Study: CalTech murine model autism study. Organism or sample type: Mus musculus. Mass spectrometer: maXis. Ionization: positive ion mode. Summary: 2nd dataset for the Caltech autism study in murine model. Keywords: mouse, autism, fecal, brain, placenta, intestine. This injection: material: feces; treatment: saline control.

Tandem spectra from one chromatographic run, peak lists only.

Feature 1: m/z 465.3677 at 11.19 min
(125.0304, 8),(143.0791, 7),
(150.9748, 6),(150.9918, 5),
(173.0520, 7),(179.0695, 6),
(208.1357, 7),(212.2488, 6),
(244.1783, 6),(253.2138, 5),
(285.1754, 6),(350.9894, 6),
(358.6571, 6),(371.1656, 6),
(428.3469, 6),(430.3588, 7),
(435.3698, 7),(449.3046, 5),
(463.1017, 6),(463.3097, 8),
(463.3554, 51),(465.3674, 100)

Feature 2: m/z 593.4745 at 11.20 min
(106.0545, 3),(117.0945, 4),
(145.0852, 17),(157.1241, 3),
(204.0921, 3),(205.1539, 3),
(237.2091, 3),(260.0305, 3),
(264.2007, 5),(268.8025, 3),
(321.2365, 11),(382.6857, 3),
(386.7370, 4),(402.0920, 3),
(411.2932, 3),(411.3852, 6),
(562.3059, 3),(589.8936, 3),
(591.2990, 4),(591.3316, 3),
(591.3741, 4),(593.4750, 100)

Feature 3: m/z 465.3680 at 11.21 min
(144.9533, 6),(155.0061, 7),
(159.1202, 7),(184.0658, 9),
(187.0712, 10),(194.1283, 6),
(197.0796, 7),(199.0623, 6),
(201.1580, 6),(215.7764, 5),
(227.1061, 6),(303.0663, 6),
(312.3376, 7),(433.3465, 7),
(443.7361, 6),(445.3643, 11),
(448.2394, 7),(449.7224, 6),
(462.2276, 7),(462.3502, 9),
(463.3528, 21),(465.3673, 100)

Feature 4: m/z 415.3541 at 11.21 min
(143.1585, 8),(145.0990, 19),
(147.1033, 8),(159.1158, 8),
(160.1177, 8),(198.1334, 8),
(200.0331, 9),(245.1148, 9),
(247.1237, 8),(261.2520, 7),
(340.1889, 10),(352.6847, 7),
(357.1870, 10),(375.7420, 7),
(379.3387, 11),(395.2833, 9),
(397.3468, 7),(403.6971, 8),
(412.9053, 7),(413.1396, 7),
(413.3703, 15),(415.3585, 100)

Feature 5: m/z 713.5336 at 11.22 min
(81.0267, 3),(114.0631, 3),
(117.0909, 5),(123.0688, 3),
(145.0950, 3),(146.9008, 3),
(165.1369, 3),(175.1010, 3),
(175.1447, 3),(176.0614, 4),
(207.0618, 3),(263.1609, 3),
(305.0750, 3),(323.2610, 3),
(433.3511, 4),(467.7227, 3),
(530.4373, 3),(603.5939, 4),
(628.8696, 3),(661.4456, 4),
(671.2290, 3),(713.5319, 100)

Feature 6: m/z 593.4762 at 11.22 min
(140.1135, 10),(145.0866, 35),
(155.0096, 12),(161.1373, 11),
(164.0820, 11),(170.9726, 8),
(184.0736, 7),(206.1428, 8),
(283.1064, 7),(295.2310, 9),
(321.2428, 17),(368.9598, 7),
(387.3275, 8),(411.3826, 20),
(465.7527, 8),(532.6705, 7),
(549.4139, 10),(566.4145, 6),
(575.3753, 14),(584.3811, 7),
(591.2831, 7),(593.4733, 100)

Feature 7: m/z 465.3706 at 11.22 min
(85.0995, 10),(86.0944, 9),
(112.1133, 11),(149.1331, 12),
(162.1394, 9),(183.0374, 15),
(199.0188, 8),(254.0795, 15),
(267.0966, 11),(287.2121, 11),
(327.8174, 10),(347.2659, 9),
(352.7991, 10),(403.3580, 14),
(412.8015, 9),(419.8932, 9),
(440.2783, 9),(448.8296, 11),
(462.3564, 10),(463.2477, 12),
(463.3465, 52),(465.3684, 100)

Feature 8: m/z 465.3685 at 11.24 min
(133.0960, 10),(145.0486, 9),
(149.1243, 10),(181.0731, 12),
(183.0307, 19),(190.1639, 10),
(209.0670, 11),(242.2041, 9),
(287.1067, 10),(344.0706, 11),
(375.9488, 12),(377.2381, 10),
(395.6611, 10),(403.3620, 10),
(420.0742, 11),(427.2426, 9),
(445.3644, 9),(463.2018, 13),
(463.2863, 9),(463.3155, 11),
(463.3536, 34),(465.3709, 100)

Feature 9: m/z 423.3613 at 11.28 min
(95.0863, 11),(105.0723, 10),
(111.1153, 8),(121.1006, 17),
(147.1173, 19),(149.1299, 9),
(155.0022, 9),(172.1071, 9),
(172.1256, 7),(175.1593, 7),
(177.1618, 16),(187.1446, 8),
(201.1597, 12),(203.1802, 7),
(217.1864, 7),(255.2008, 9),
(271.2348, 16),(390.3916, 8),
(403.3568, 11),(405.3695, 7),
(414.6851, 7),(423.3577, 100)

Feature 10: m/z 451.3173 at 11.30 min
(83.0842, 13),(85.0944, 8),
(95.0846, 10),(98.9849, 37),
(155.0099, 83),(177.1458, 9),
(177.1631, 10),(183.0396, 100),
(184.0455, 14),(223.2082, 10),
(228.1014, 10),(246.9881, 10),
(249.2110, 10),(253.2888, 8),
(267.2780, 13),(279.0778, 9),
(325.3103, 15),(395.3654, 17),
(402.7627, 8),(430.9893, 8),
(431.3956, 8),(451.3200, 41)

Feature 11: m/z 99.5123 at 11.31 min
(79.0019, 10),(88.0034, 4),
(88.0200, 7),(97.0097, 100),
(98.0017, 10)

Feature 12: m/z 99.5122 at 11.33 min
(88.0054, 80),(89.0028, 33),
(93.0012, 31),(97.0114, 100),
(98.0070, 99)

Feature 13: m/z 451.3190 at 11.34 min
(75.0451, 5),(81.0704, 6),
(97.1046, 5),(111.1156, 9),
(121.1023, 5),(125.0561, 9),
(135.0822, 5),(136.1237, 5),
(139.1489, 7),(155.0100, 56),
(183.0406, 100),(184.0397, 6),
(213.8885, 6),(268.2995, 8),
(279.8437, 6),(282.0089, 5),
(307.2969, 6),(313.1538, 5),
(449.2417, 5),(449.2910, 9),
(449.3453, 13),(451.3152, 38)

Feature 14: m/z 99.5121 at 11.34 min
(88.0015, 24),(97.0107, 81),
(97.5129, 10),(99.5114, 100)

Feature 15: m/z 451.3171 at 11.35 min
(98.9856, 16),(111.1137, 9),
(113.1201, 7),(153.0497, 5),
(155.0083, 69),(156.0137, 15),
(167.1760, 5),(180.0643, 6),
(183.0168, 10),(183.0413, 100),
(184.0453, 10),(189.0249, 6),
(333.3068, 6),(357.2318, 6),
(402.2577, 5),(413.3393, 5),
(414.1704, 5),(414.2654, 5),
(431.3941, 8),(445.7374, 6),
(449.3602, 14),(451.3188, 29)

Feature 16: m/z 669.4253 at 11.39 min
(87.0056, 2),(87.0435, 10),
(133.0994, 3),(159.1396, 2),
(165.0932, 6),(186.0830, 3),
(199.1489, 3),(204.1280, 2),
(258.1638, 3),(269.7082, 3),
(287.1973, 3),(304.8510, 3),
(336.9887, 2),(557.5071, 2),
(591.3409, 2),(646.4229, 3),
(646.9347, 3),(647.4239, 3),
(666.9498, 24),(667.3779, 3),
(667.4584, 21),(669.4317, 100)

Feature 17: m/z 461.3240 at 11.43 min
(123.0451, 7),(137.0569, 5),
(145.0885, 4),(177.0923, 4),
(195.0765, 5),(205.0276, 4),
(270.0393, 4),(302.6736, 4),
(322.8104, 4),(342.6844, 4),
(363.8097, 5),(378.2924, 4),
(400.3496, 5),(417.3313, 19),
(418.3307, 7),(418.3625, 5),
(419.3560, 4),(432.4629, 5),
(443.3610, 6),(458.3240, 4),
(459.3388, 6),(461.3243, 100)

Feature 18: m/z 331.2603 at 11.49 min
(118.9802, 9),(135.9810, 9),
(164.9054, 7),(199.0386, 10),
(204.8814, 12),(205.8915, 9),
(221.9060, 9),(225.1677, 9),
(246.8812, 10),(271.1219, 7),
(273.1133, 16),(273.2156, 11),
(281.9005, 6),(285.8908, 12),
(291.1745, 6),(304.2304, 9),
(310.0069, 11),(329.1544, 17),
(329.1882, 8),(329.3003, 10),
(331.2625, 100)

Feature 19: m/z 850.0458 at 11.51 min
(184.0711, 6),(236.9683, 3),
(245.9343, 5),(266.2578, 3),
(278.2292, 3),(282.2825, 3),
(359.9389, 4),(406.3817, 4),
(411.9345, 3),(431.9474, 8),
(524.9362, 3),(543.9653, 6),
(563.9599, 6),(583.9534, 4),
(655.9752, 6),(675.9778, 10),
(676.9705, 3),(808.0016, 100),
(809.0028, 24),(811.2301, 3),
(847.5815, 5),(850.0438, 38)

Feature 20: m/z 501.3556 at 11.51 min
(110.0194, 5),(148.0131, 13),
(161.1316, 4),(163.0787, 3),
(173.0454, 4),(189.0565, 4),
(191.0847, 4),(197.0097, 3),
(203.1180, 4),(229.0398, 4),
(250.1005, 4),(332.7271, 3),
(375.1923, 5),(399.2895, 4),
(454.2917, 4),(455.7013, 4),
(466.8523, 4),(468.2498, 4),
(498.3448, 4),(499.2877, 4),
(499.3391, 9),(501.3576, 100)

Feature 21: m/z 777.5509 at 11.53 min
(126.0221, 16),(184.0714, 8),
(235.1474, 8),(243.9271, 8),
(337.2474, 8),(350.2707, 9),
(365.2688, 13),(366.2724, 11),
(391.2867, 7),(392.2922, 8),
(435.2724, 30),(459.2836, 7),
(480.2748, 29),(493.3857, 17),
(525.4356, 7),(561.9709, 10),
(603.5336, 10),(693.8900, 10),
(693.9943, 55),(694.9888, 8),
(736.0364, 13),(777.5480, 100)

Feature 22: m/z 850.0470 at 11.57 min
(184.0712, 5),(242.0133, 3),
(245.9339, 4),(246.9270, 4),
(299.9263, 4),(317.9335, 3),
(411.9430, 3),(431.9420, 4),
(451.9556, 3),(465.3610, 3),
(471.9661, 6),(487.9528, 3),
(532.4264, 3),(563.9655, 8),
(675.9838, 10),(694.0005, 6),
(807.8580, 4),(808.0005, 100),
(808.7477, 3),(809.0113, 22),
(847.5789, 3),(850.0513, 25)

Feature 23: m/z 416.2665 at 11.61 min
(105.0734, 20),(135.1190, 21),
(140.0038, 13),(147.1191, 21),
(187.0141, 14),(187.1152, 21),
(216.0440, 18),(233.1878, 13),
(314.2769, 15),(394.7643, 13),
(395.7509, 82),(396.2600, 44),
(396.7525, 44),(397.3846, 20),
(397.7426, 13),(398.3883, 16),
(404.7585, 100),(405.1937, 14),
(405.2704, 33),(405.7390, 13),
(406.2507, 21),(416.2669, 23)

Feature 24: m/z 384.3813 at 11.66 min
(111.0542, 9),(114.0930, 6),
(120.0880, 6),(123.1155, 6),
(149.0602, 12),(151.8799, 13),
(175.0289, 11),(201.1708, 7),
(227.1996, 9),(254.0449, 9),
(266.2903, 6),(269.9237, 6),
(303.6732, 7),(316.8293, 10),
(338.3335, 15),(339.3418, 9),
(342.9754, 6),(363.6883, 11),
(365.2468, 17),(367.3722, 8),
(381.7908, 8),(384.3869, 100)

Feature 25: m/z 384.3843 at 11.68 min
(81.0701, 5),(87.0444, 6),
(132.9843, 5),(133.9728, 4),
(144.9545, 4),(146.0388, 4),
(158.9718, 7),(163.1487, 4),
(171.1926, 4),(175.1442, 5),
(179.1842, 5),(179.9812, 4),
(215.1801, 4),(281.0707, 4),
(297.1205, 4),(338.3457, 15),
(351.3564, 4),(367.3529, 14),
(367.3840, 11),(382.2464, 8),
(382.3329, 4),(384.3864, 100)

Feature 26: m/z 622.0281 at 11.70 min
(82.0654, 6),(129.1211, 5),
(220.2101, 5),(261.2219, 5),
(279.0464, 5),(279.2260, 14),
(325.2667, 12),(352.9515, 5),
(397.3776, 5),(475.9871, 5),
(478.0089, 8),(540.0137, 14),
(558.0201, 9),(618.1998, 6),
(618.4173, 5),(618.9172, 13),
(619.3375, 8),(619.3636, 10),
(619.4573, 8),(619.5109, 8),
(620.3665, 12),(622.0272, 100)

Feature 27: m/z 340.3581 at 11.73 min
(85.1002, 3),(88.0771, 4),
(109.0986, 5),(110.1060, 4),
(139.1066, 4),(148.1232, 2),
(231.8989, 4),(236.9241, 3),
(242.2853, 3),(244.8476, 3),
(256.1594, 3),(287.0597, 3),
(297.1555, 3),(300.7915, 3),
(309.0236, 3),(322.9886, 2),
(324.3237, 2),(338.1017, 5),
(338.2748, 2),(338.3416, 12),
(340.3560, 100)

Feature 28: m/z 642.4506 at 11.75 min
(117.0923, 19),(201.1152, 17),
(202.1245, 25),(216.1338, 19),
(335.1557, 25),(336.1569, 25),
(347.2520, 45),(349.1673, 35),
(351.1704, 19),(364.1916, 22),
(404.2180, 46),(405.2267, 20),
(472.2836, 75),(473.2803, 31),
(610.4293, 22),(624.4405, 77),
(625.4476, 26),(626.4212, 22),
(627.4135, 17),(639.4495, 25),
(640.9067, 31),(642.4507, 100)

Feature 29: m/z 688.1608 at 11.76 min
(223.0616, 25),(225.0457, 47),
(299.0585, 38),(326.3015, 22),
(344.9702, 24),(355.0656, 33),
(357.0561, 18),(359.0267, 18),
(371.1002, 23),(400.9895, 29),
(415.0319, 31),(417.0263, 17),
(418.9943, 57),(419.9928, 17),
(489.0579, 25),(505.0828, 17),
(506.0805, 32),(552.5315, 100),
(653.1178, 21),(654.1161, 21),
(685.5111, 29),(688.1662, 21)

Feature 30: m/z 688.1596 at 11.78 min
(223.0658, 49),(225.0413, 55),
(239.0886, 26),(285.0070, 24),
(299.0578, 65),(300.0601, 31),
(326.3011, 18),(344.9759, 32),
(371.1018, 19),(402.9786, 24),
(415.0350, 22),(418.9930, 79),
(505.0926, 25),(506.0884, 29),
(552.5295, 100),(637.0865, 19),
(653.1244, 63),(654.1218, 34),
(655.1291, 32),(685.4921, 55),
(686.4924, 27),(688.1566, 62)

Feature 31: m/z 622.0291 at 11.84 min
(121.0986, 6),(133.0983, 6),
(187.1024, 7),(247.9348, 8),
(253.8253, 6),(325.2764, 12),
(326.9472, 6),(331.9529, 6),
(357.9817, 7),(387.2271, 6),
(393.9722, 6),(415.9698, 8),
(540.0179, 9),(587.4614, 9),
(603.4763, 7),(618.4734, 7),
(619.3289, 9),(619.3864, 16),
(619.4229, 13),(619.4854, 8),
(620.4425, 7),(622.0322, 100)

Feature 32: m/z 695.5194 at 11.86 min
(87.0422, 5),(115.0733, 4),
(204.1306, 5),(284.2962, 5),
(308.2902, 4),(321.2389, 7),
(326.3195, 9),(465.3832, 5),
(498.3628, 4),(552.4097, 5),
(552.4846, 11),(552.5325, 67),
(553.5421, 22),(554.5469, 6),
(559.4621, 4),(679.4226, 5),
(692.4504, 4),(692.4883, 9),
(692.5801, 6),(693.4935, 19),
(693.5540, 29),(695.5247, 100)

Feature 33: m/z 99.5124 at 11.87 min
(88.0035, 100),(97.0092, 90)

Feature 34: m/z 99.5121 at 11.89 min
(74.9369, 12),(88.0042, 15),
(96.0108, 24),(97.0100, 100),
(98.0083, 21)

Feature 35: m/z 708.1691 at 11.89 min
(87.0296, 7),(87.0438, 32),
(117.0883, 8),(159.1396, 7),
(184.0715, 8),(218.1502, 9),
(223.0645, 10),(225.0438, 8),
(227.0493, 7),(233.1747, 22),
(285.0161, 8),(300.0624, 7),
(301.0569, 16),(356.0651, 8),
(357.0610, 9),(371.1021, 9),
(412.3583, 7),(627.4186, 7),
(705.2007, 11),(705.5424, 7),
(706.5080, 7),(708.1727, 100)

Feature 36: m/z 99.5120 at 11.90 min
(78.0567, 14),(88.0049, 9),
(89.0000, 16),(96.0121, 16),
(97.0098, 100),(98.0034, 12)

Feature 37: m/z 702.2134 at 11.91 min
(149.0469, 22),(160.1236, 26),
(184.0748, 20),(223.0601, 68),
(225.0401, 71),(229.1463, 27),
(281.0510, 24),(282.0498, 27),
(285.0080, 38),(299.0582, 44),
(355.0691, 100),(356.0716, 21),
(359.0259, 46),(371.0960, 80),
(372.1006, 47),(395.3398, 25),
(430.0938, 23),(445.1189, 66),
(698.4460, 64),(698.9470, 65),
(699.4684, 82),(702.2184, 33)

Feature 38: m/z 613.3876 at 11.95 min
(87.0481, 4),(122.1443, 3),
(184.0707, 4),(185.1342, 3),
(191.1058, 3),(213.1669, 3),
(277.2148, 3),(299.2037, 3),
(355.2408, 3),(363.3195, 4),
(422.9668, 4),(423.3634, 6),
(549.2240, 4),(571.3798, 5),
(573.3645, 4),(575.2181, 6),
(611.3436, 3),(611.3843, 10),
(611.4372, 3),(611.8018, 3),
(611.8866, 9),(613.3873, 100)

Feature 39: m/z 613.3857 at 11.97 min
(77.0069, 6),(111.0819, 6),
(117.0919, 8),(181.0835, 6),
(226.1254, 7),(268.1644, 7),
(335.1278, 9),(341.1768, 6),
(398.2980, 7),(424.3577, 11),
(441.2903, 7),(456.2646, 8),
(478.2711, 6),(490.4682, 6),
(547.2318, 8),(559.3605, 6),
(570.7458, 6),(575.2192, 7),
(596.4123, 7),(597.4653, 8),
(611.3934, 25),(613.3858, 100)

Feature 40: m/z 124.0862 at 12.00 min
(107.0652, 3),(124.0871, 100)

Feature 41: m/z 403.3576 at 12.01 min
(119.0822, 9),(123.0430, 35),
(124.0478, 6),(138.9536, 7),
(141.0575, 8),(162.0059, 6),
(163.1413, 6),(179.2317, 7),
(183.0197, 8),(185.0201, 10),
(220.0464, 7),(227.1374, 6),
(235.1637, 6),(326.7120, 8),
(333.2607, 7),(363.2173, 8),
(365.0177, 7),(370.8470, 7),
(379.7157, 7),(390.7076, 8),
(401.2912, 7),(403.3586, 100)

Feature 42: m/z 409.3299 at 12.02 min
(85.1015, 24),(89.0634, 17),
(99.1144, 14),(123.1171, 12),
(141.0510, 37),(141.1608, 14),
(151.0726, 22),(163.0740, 31),
(165.0928, 15),(179.1075, 15),
(191.1054, 27),(191.1457, 10),
(201.0257, 10),(215.1450, 21),
(252.1657, 21),(271.7980, 12),
(293.2230, 11),(335.2691, 16),
(389.3403, 11),(407.1604, 16),
(407.3553, 100),(409.3311, 43)

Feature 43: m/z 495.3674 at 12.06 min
(125.0563, 30),(125.1446, 11),
(137.0627, 11),(151.0757, 9),
(153.0520, 18),(169.0505, 16),
(174.0881, 13),(179.1071, 12),
(201.1128, 38),(210.1090, 10),
(216.1369, 53),(242.2482, 10),
(282.2806, 11),(300.2895, 19),
(327.3199, 12),(391.3534, 14),
(420.3602, 12),(430.3492, 11),
(431.0162, 11),(435.9431, 12),
(492.3829, 10),(495.3678, 100)

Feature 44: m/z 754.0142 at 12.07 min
(87.0437, 70),(247.2354, 8),
(276.2675, 8),(299.1780, 7),
(333.2134, 8),(355.2432, 8),
(359.2028, 8),(417.2492, 7),
(441.3002, 7),(442.3035, 13),
(578.5030, 7),(674.9285, 8),
(683.8242, 8),(711.9565, 18),
(712.9717, 7),(713.9333, 8),
(733.4855, 25),(733.9938, 18),
(734.4994, 29),(751.5234, 13),
(752.0120, 14),(754.0198, 100)

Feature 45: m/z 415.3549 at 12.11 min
(85.0960, 20),(116.8713, 13),
(127.1561, 14),(137.0592, 23),
(149.0207, 43),(149.0960, 14),
(151.0745, 100),(152.0789, 16),
(161.0982, 22),(162.0677, 21),
(163.0731, 19),(177.0887, 41),
(191.1050, 38),(205.1198, 33),
(245.2648, 22),(266.2496, 13),
(293.1714, 19),(347.7073, 15),
(413.2298, 16),(413.3354, 21),
(413.3876, 16),(415.3498, 53)

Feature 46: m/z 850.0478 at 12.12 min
(115.9041, 4),(175.9977, 4),
(245.9410, 5),(247.9326, 4),
(431.9398, 6),(543.9615, 3),
(563.9261, 4),(563.9679, 5),
(575.5078, 5),(675.9672, 8),
(693.9660, 6),(695.9847, 4),
(793.6236, 4),(808.0026, 100),
(808.9988, 21),(809.9927, 3),
(810.0438, 4),(846.5862, 6),
(847.5489, 6),(847.6524, 4),
(847.7096, 4),(850.0498, 53)

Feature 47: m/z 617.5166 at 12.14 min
(82.0735, 6),(99.0789, 5),
(121.0969, 6),(163.1495, 5),
(181.1625, 3),(189.0045, 6),
(261.2170, 4),(293.1523, 3),
(299.2278, 4),(335.2499, 7),
(337.2732, 18),(338.2752, 5),
(339.1248, 5),(339.2877, 10),
(340.2821, 7),(599.4943, 17),
(600.5142, 16),(614.4284, 7),
(615.3831, 5),(615.4465, 8),
(615.5948, 6),(617.5131, 100)

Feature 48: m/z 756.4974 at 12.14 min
(87.0433, 9),(200.1271, 3),
(213.1433, 2),(307.1126, 2),
(317.9440, 2),(335.2527, 2),
(337.0721, 3),(337.0965, 3),
(345.2249, 2),(355.0713, 2),
(396.6945, 2),(678.3578, 2),
(711.9662, 6),(733.4851, 5),
(733.9835, 4),(745.5824, 2),
(752.2310, 3),(753.5128, 3),
(754.0225, 20),(754.4162, 2),
(754.5189, 14),(756.4973, 100)

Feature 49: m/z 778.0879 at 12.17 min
(175.1329, 8),(184.0691, 9),
(217.1192, 7),(247.2315, 9),
(263.2338, 11),(297.2402, 8),
(307.2687, 9),(337.2757, 18),
(338.2800, 8),(462.2659, 13),
(541.9688, 8),(581.9722, 8),
(604.5430, 9),(617.4937, 9),
(618.5157, 13),(693.9189, 12),
(693.9915, 100),(694.9913, 11),
(736.0299, 18),(761.5579, 11),
(774.5434, 10),(778.0838, 25)

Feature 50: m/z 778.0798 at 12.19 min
(81.0292, 8),(87.0414, 8),
(88.0499, 9),(115.0725, 9),
(176.1100, 8),(184.0785, 14),
(215.1444, 10),(251.1079, 8),
(297.9303, 8),(337.2808, 18),
(449.9611, 9),(477.1874, 9),
(493.3823, 16),(499.3370, 9),
(551.5093, 8),(603.5278, 16),
(627.3145, 8),(693.9874, 100),
(736.0294, 23),(774.5385, 18),
(774.6354, 10),(778.0801, 20)

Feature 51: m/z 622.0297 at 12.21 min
(173.9673, 8),(204.9686, 7),
(245.8330, 7),(245.9399, 12),
(247.9387, 7),(258.2139, 7),
(269.9366, 11),(289.9450, 11),
(329.9690, 7),(391.9765, 7),
(540.0002, 15),(541.2542, 7),
(558.0199, 15),(573.3715, 11),
(603.4965, 7),(607.4827, 9),
(618.5049, 19),(619.3703, 50),
(619.4776, 9),(619.5219, 7),
(620.4218, 13),(622.0217, 100)

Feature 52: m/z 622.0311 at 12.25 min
(163.1082, 7),(204.1779, 10),
(250.8895, 7),(269.9360, 6),
(305.0982, 7),(331.9595, 6),
(352.9379, 8),(393.9692, 15),
(455.9894, 9),(456.9878, 7),
(477.9902, 15),(540.0129, 20),
(558.0140, 10),(573.3668, 13),
(618.4863, 7),(618.9392, 7),
(619.1202, 17),(619.3630, 47),
(620.1281, 6),(620.3823, 13),
(620.4982, 12),(622.0341, 100)

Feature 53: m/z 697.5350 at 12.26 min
(115.0738, 5),(156.9807, 4),
(163.1095, 4),(175.1320, 4),
(198.0933, 4),(262.2018, 4),
(264.2682, 8),(282.2727, 4),
(323.2500, 5),(358.2831, 4),
(397.2684, 4),(399.3241, 4),
(423.3186, 4),(520.5022, 4),
(538.4861, 4),(643.5068, 4),
(682.5653, 10),(693.5180, 7),
(694.5125, 22),(695.4732, 6),
(695.5172, 5),(697.5392, 100)

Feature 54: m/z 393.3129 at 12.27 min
(83.0746, 5),(109.1028, 5),
(124.9906, 5),(149.1311, 5),
(157.0979, 9),(207.0767, 6),
(210.1387, 7),(249.1652, 5),
(250.1766, 7),(253.1594, 16),
(254.1661, 6),(259.0142, 5),
(267.1728, 7),(268.1823, 32),
(269.1806, 12),(293.7545, 7),
(325.1392, 6),(363.2188, 9),
(377.3157, 5),(379.3192, 7),
(391.0141, 5),(393.3131, 100)

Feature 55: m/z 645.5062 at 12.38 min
(145.1005, 4),(156.9888, 5),
(157.1199, 8),(171.0166, 3),
(177.1104, 4),(213.9361, 5),
(217.2095, 4),(218.1413, 4),
(231.9383, 6),(254.9600, 6),
(293.1981, 6),(336.1614, 4),
(337.2357, 9),(349.1628, 6),
(404.2146, 4),(601.4733, 4),
(613.4565, 4),(628.4758, 7),
(642.4828, 5),(643.4898, 27),
(643.5400, 8),(645.5107, 100)

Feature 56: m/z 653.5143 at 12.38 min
(87.0453, 12),(97.0999, 11),
(184.2029, 10),(186.1302, 10),
(189.1661, 12),(213.1659, 19),
(241.1380, 11),(245.1548, 12),
(247.1647, 18),(259.1763, 16),
(264.2602, 14),(274.1872, 10),
(346.2113, 11),(353.2476, 28),
(355.2610, 100),(357.2754, 21),
(494.4139, 10),(509.4293, 11),
(635.5049, 37),(636.5042, 39),
(637.5212, 14),(653.5066, 14)

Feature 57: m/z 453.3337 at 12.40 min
(80.9458, 7),(90.9798, 7),
(123.1199, 7),(127.0164, 13),
(133.0945, 9),(155.0071, 18),
(169.0010, 9),(169.1884, 7),
(183.0399, 36),(185.0248, 7),
(187.0310, 17),(188.0432, 12),
(213.0833, 7),(236.9259, 7),
(249.2223, 7),(316.8700, 7),
(326.9897, 7),(348.2484, 11),
(416.2146, 8),(433.3970, 6),
(451.3269, 7),(453.3339, 100)

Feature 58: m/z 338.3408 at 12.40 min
(95.0786, 18),(109.1001, 14),
(113.0807, 20),(114.0907, 14),
(135.1151, 20),(147.0855, 18),
(154.0447, 16),(166.0039, 20),
(184.8866, 30),(187.0004, 24),
(197.0396, 25),(201.0121, 24),
(213.1250, 20),(213.2092, 22),
(243.0259, 15),(251.1263, 23),
(272.8980, 23),(275.2706, 20),
(283.1649, 18),(336.1832, 22),
(336.2320, 20),(338.3433, 100)

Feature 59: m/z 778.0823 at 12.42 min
(87.0427, 14),(151.0773, 6),
(184.0708, 9),(185.1386, 6),
(200.1241, 9),(203.1274, 13),
(209.1380, 10),(246.9205, 6),
(317.9375, 8),(368.8239, 7),
(417.2478, 9),(493.3996, 18),
(561.9736, 8),(577.5256, 8),
(590.7358, 6),(693.9914, 100),
(694.9950, 14),(736.0364, 21),
(774.5497, 7),(775.5525, 8),
(776.5767, 13),(778.0829, 15)

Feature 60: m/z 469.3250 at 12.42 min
(98.9793, 5),(119.0859, 9),
(123.0599, 7),(124.0833, 5),
(151.1561, 7),(155.0942, 5),
(165.0921, 7),(171.1114, 6),
(179.1112, 5),(207.1035, 8),
(231.0373, 6),(245.9558, 8),
(323.3288, 5),(339.9339, 5),
(403.3609, 5),(409.3123, 6),
(446.2657, 6),(466.3789, 12),
(467.3050, 8),(467.3432, 7),
(467.3713, 7),(469.3253, 100)

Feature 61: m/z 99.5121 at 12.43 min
(83.0867, 10),(88.0040, 12),
(95.8853, 12),(97.0089, 100)

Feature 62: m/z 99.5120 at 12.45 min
(78.9994, 17),(88.0054, 27),
(90.0035, 15),(91.0042, 11),
(96.0053, 14),(97.0094, 100)

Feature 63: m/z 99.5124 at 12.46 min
(88.0033, 26),(97.0091, 100)
